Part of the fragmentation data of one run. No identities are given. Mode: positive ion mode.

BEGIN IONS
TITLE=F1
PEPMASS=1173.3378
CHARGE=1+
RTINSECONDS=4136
285.920 32
532.540 42
548.291 35
552.773 37
590.441 40
606.648 48
620.777 48
873.869 39
970.890 36
1113.178 41
1115.050 82
1129.270 74
1155.006 100
1156.172 43
END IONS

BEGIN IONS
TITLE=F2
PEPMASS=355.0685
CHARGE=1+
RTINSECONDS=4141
103.120 35
104.128 13
175.179 17
176.102 13
267.091 100
269.213 11
277.280 6
281.275 10
283.332 16
285.051 38
291.326 7
297.310 8
338.312 12
339.157 5
END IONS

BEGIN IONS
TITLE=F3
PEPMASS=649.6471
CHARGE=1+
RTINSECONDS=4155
155.056 35
169.089 43
183.118 61
197.145 42
211.184 42
239.196 63
253.291 49
267.289 36
281.298 36
297.299 83
337.305 63
375.455 92
393.438 100
631.724 35
END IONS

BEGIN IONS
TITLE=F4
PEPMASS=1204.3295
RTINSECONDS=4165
281.049 64
282.038 18
324.996 18
341.020 54
342.047 18
355.047 72
356.144 30
357.124 18
429.094 100
430.105 43
431.167 40
503.167 41
504.169 24
505.108 22
END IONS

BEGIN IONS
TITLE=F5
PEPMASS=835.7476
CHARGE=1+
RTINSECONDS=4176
313.317 15
523.342 20
537.544 11
551.554 14
562.535 14
563.758 11
564.654 25
576.753 19
711.674 34
776.740 61
779.741 100
817.082 15
817.887 45
818.895 40
END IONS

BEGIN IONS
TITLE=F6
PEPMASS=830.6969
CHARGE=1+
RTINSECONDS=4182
183.960 100
527.539 2
547.506 6
548.502 6
573.612 6
574.542 5
575.545 9
576.517 9
601.537 11
602.545 8
689.677 6
770.929 2
811.853 4
812.814 9
END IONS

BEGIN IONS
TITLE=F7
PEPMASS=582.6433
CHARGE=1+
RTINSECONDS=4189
563.836 100
564.829 6
END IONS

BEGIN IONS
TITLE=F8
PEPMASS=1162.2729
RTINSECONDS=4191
580.824 60
581.753 100
582.709 46
END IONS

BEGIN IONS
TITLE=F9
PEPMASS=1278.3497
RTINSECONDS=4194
281.032 45
282.030 14
324.979 17
340.988 38
342.064 17
355.058 100
356.154 45
357.055 34
429.114 88
430.188 40
431.111 36
503.230 18
504.142 17
505.243 22
END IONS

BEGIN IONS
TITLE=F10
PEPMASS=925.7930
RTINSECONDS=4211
312.316 7
576.615 7
577.654 25
578.641 87
579.639 100
580.629 40
624.673 11
625.625 22
626.629 16
650.672 10
651.613 15
652.633 8
907.939 40
908.905 67
END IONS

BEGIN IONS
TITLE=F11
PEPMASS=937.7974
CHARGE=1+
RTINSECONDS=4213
563.647 9
589.670 20
590.653 26
591.646 8
592.666 10
603.558 9
604.649 11
637.655 12
638.647 28
651.641 11
652.644 15
903.017 12
920.094 30
920.932 100
END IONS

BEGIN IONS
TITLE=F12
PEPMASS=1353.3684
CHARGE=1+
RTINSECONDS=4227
281.061 25
325.060 18
326.973 21
341.030 41
342.066 20
343.182 21
355.167 100
356.122 48
357.030 46
429.072 81
430.166 50
431.160 49
503.185 31
505.108 21
END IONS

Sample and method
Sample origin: Homo sapiens
MS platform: LTQ Orbitrap Velos
Study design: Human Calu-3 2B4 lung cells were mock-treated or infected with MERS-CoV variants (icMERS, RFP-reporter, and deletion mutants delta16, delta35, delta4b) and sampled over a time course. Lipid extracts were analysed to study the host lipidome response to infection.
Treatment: icMERS-CoV infection
Method: lipidomics, positive mode
Material: Calu-3 2B4 cells
Time: 3 hours
Study: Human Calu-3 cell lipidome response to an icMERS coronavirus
